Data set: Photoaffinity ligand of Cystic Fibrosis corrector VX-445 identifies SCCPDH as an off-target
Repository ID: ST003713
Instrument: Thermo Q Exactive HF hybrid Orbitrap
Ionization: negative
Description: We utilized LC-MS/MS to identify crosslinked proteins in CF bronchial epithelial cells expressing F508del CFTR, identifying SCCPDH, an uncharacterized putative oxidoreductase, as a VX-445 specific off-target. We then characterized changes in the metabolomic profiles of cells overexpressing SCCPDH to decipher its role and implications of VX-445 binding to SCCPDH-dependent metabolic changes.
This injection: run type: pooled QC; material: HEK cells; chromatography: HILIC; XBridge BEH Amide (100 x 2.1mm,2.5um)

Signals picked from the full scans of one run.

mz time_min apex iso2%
171.006 7.83 2.7e4 -
118.050 7.83 1.5e5 -
369.000 7.83 6.1e4 -
420.199 7.83 5.3e4 -
244.023 7.83 4.8e4 -
220.988 7.83 3.7e4 -
367.004 7.83 2.7e4 -
74.025 7.83 4.9e4 -
299.016 7.83 3.2e4 -
168.990 7.84 2.6e5 -
168.027 7.84 7.2e4 -
338.026 7.84 4.4e4 -
246.971 7.84 4.3e4 -
516.054 7.84 2.7e4 -
343.995 7.84 5.4e4 -
227.960 7.84 3.7e4 -
267.010 7.84 3.4e4 -
118.917 7.84 2.7e4 -
247.047 7.85 4.5e4 -
268.916 7.85 3.5e4 -
188.981 7.85 3.3e4 -
232.932 7.85 3.4e4 -
414.078 7.86 6.4e4 -
344.979 7.86 2.9e4 -
435.040 7.86 2.9e4 -
112.985 7.86 2.0e5 -
96.969 7.87 1.9e5 -
344.968 7.87 7.7e4 -
243.027 7.87 2.7e4 -
106.040 7.90 8.3e4 -
112.985 7.91 2.2e5 -
91.030 7.91 2.7e4 -
403.149 7.93 4.6e4 -
113.035 7.95 3.8e4 -
217.083 7.95 3.6e4 -
131.045 7.95 2.6e5 -
242.080 7.96 2.7e5 -
370.088 7.96 3.7e4 -
195.008 7.99 7.0e4 -
173.926 8.00 4.0e4 -
115.920 8.01 1.4e5 -
112.985 8.01 2.8e5 -
118.923 8.01 2.8e4 -
112.985 8.02 2.8e5 -
171.946 8.04 3.2e4 -
100.933 8.04 2.6e5 -
100.933 8.05 2.6e5 -
106.041 8.07 5.3e4 -
383.115 8.10 4.7e4 -
174.088 8.11 9.8e4 -
131.082 8.12 1.3e5 -
146.965 8.12 5.3e4 -
112.985 8.12 2.6e5 -
132.867 8.14 4.3e4 -
203.067 8.15 2.7e4 -
238.994 8.17 4.9e4 -
386.063 8.18 5.3e4 -
343.020 8.19 1.2e5 -
100.933 8.19 1.5e5 -
270.932 8.19 9.6e4 -
500.073 8.19 3.9e4 -
78.959 8.20 1.4e5 -
521.133 8.21 1.7e5 -
522.136 8.23 3.5e4 -
138.984 8.23 1.5e5 -
635.143 8.24 1.2e5 -
106.041 8.24 9.6e4 -
306.062 8.24 4.2e4 -
615.169 8.24 2.9e4 -
381.019 8.25 2.9e4 -
138.984 8.25 2.0e5 -
480.086 8.25 3.3e4 -
112.985 8.26 2.0e5 -
308.081 8.26 2.0e5 -
100.933 8.26 1.5e5 -
317.007 8.26 4.0e4 -
920.247 8.26 3.5e4 -
306.174 8.26 3.3e4 -
306.060 8.26 3.2e4 -
306.066 8.26 1.3e5 -
187.941 8.26 9.1e4 -
90.010 8.26 6.3e4 -
232.932 8.26 4.0e4 -
185.006 8.26 3.6e4 -
128.035 8.26 2.4e5 -
406.002 8.26 2.4e5 6
235.003 8.26 4.9e4 -
323.014 8.26 3.1e4 -
191.019 8.27 2.1e5 -
331.023 8.27 3.0e4 -
479.094 8.27 1.0e5 -
686.143 8.27 3.6e4 -
351.009 8.27 2.9e4 -
383.015 8.27 2.7e4 -
616.160 8.27 2.6e4 -
78.959 8.28 1.8e5 -
325.991 8.28 5.2e4 -
138.984 8.28 2.3e5 -
96.970 8.28 1.3e5 -
76.521 8.28 1.2e5 -
288.066 8.28 6.8e4 -
447.004 8.28 5.3e4 -
134.017 8.28 3.8e4 -
667.080 8.28 3.2e4 -
112.985 8.29 2.2e5 -
76.521 8.29 5.9e4 -
225.054 8.29 4.6e4 -
267.010 8.29 4.6e4 -
334.997 8.29 3.2e4 -
173.926 8.29 3.0e4 -
217.013 8.29 2.8e4 -
202.997 8.29 6.9e4 -
476.075 8.29 4.5e4 -
254.078 8.29 4.3e4 -
99.009 8.29 3.1e4 -
636.147 8.29 3.0e4 -
78.959 8.30 2.6e5 -
272.089 8.30 2.1e5 -
307.075 8.30 1.6e5 -
354.994 8.30 2.8e4 -
224.998 8.30 2.8e4 -
278.981 8.30 1.6e5 -
302.052 8.30 1.3e5 -
404.053 8.30 7.7e4 -
666.073 8.30 6.4e4 -
168.981 8.30 4.8e4 -
285.001 8.30 4.6e4 -
361.996 8.30 4.2e4 -
349.013 8.30 3.7e4 -
146.923 8.30 3.4e4 -
399.010 8.30 3.0e4 -
302.991 8.30 2.9e4 -
201.001 8.30 2.8e4 -
100.933 8.30 2.1e5 -
351.070 8.30 1.2e5 -
359.996 8.30 6.7e4 -
118.050 8.30 6.6e4 -
321.066 8.30 5.9e4 -
228.996 8.30 2.9e4 -
159.077 8.30 2.8e4 -
162.048 8.30 2.7e4 -
112.985 8.31 2.6e5 -
128.035 8.31 2.6e5 -
167.997 8.31 1.3e5 -
115.003 8.31 5.7e4 -
220.988 8.31 4.0e4 -
299.016 8.31 3.7e4 -
211.006 8.31 3.6e4 -
413.026 8.31 3.0e4 -
249.019 8.31 2.6e4 -
87.009 8.31 1.2e5 -
249.055 8.31 8.4e4 -
247.093 8.31 3.3e4 -
279.981 8.31 2.7e4 -
277.033 8.32 8.7e4 -
700.157 8.32 6.0e4 -
102.056 8.32 5.3e4 -
78.959 8.32 2.7e5 -
175.072 8.32 7.9e4 -
94.995 8.32 5.5e4 -
675.123 8.32 5.3e4 -
166.974 8.32 4.6e4 -
291.049 8.32 4.4e4 -
141.019 8.32 3.7e4 -
240.051 8.32 2.7e4 -
367.105 8.33 7.2e4 -
572.258 8.33 7.2e4 -
374.114 8.33 5.3e4 -
277.973 8.33 4.2e4 -
261.003 8.33 4.0e4 -
118.926 8.33 3.5e4 -
431.016 8.33 3.1e4 -
114.055 8.33 9.7e4 -
168.990 8.33 6.9e4 -
125.024 8.33 5.5e4 -
518.070 8.33 4.8e4 -
252.994 8.33 3.8e4 -
697.105 8.33 3.7e4 -
145.061 8.33 3.6e4 -
367.003 8.33 3.2e4 -
328.990 8.33 2.6e4 -
347.053 8.33 1.1e5 -
424.032 8.33 9.6e4 -
135.029 8.33 9.5e4 -
355.020 8.33 3.2e4 -
418.183 8.34 1.7e5 -
185.056 8.34 6.2e4 -
273.979 8.34 5.5e4 -
110.984 8.34 3.9e4 -
652.212 8.34 3.5e4 -
120.993 8.34 2.9e4 -
276.092 8.34 2.9e4 -
229.083 8.34 9.0e4 -
308.099 8.34 7.2e4 -
444.033 8.34 5.7e4 -
715.103 8.34 5.4e4 -
195.051 8.34 5.1e4 -
86.516 8.34 4.3e4 -
153.000 8.35 7.7e4 -
114.933 8.35 6.0e4 -
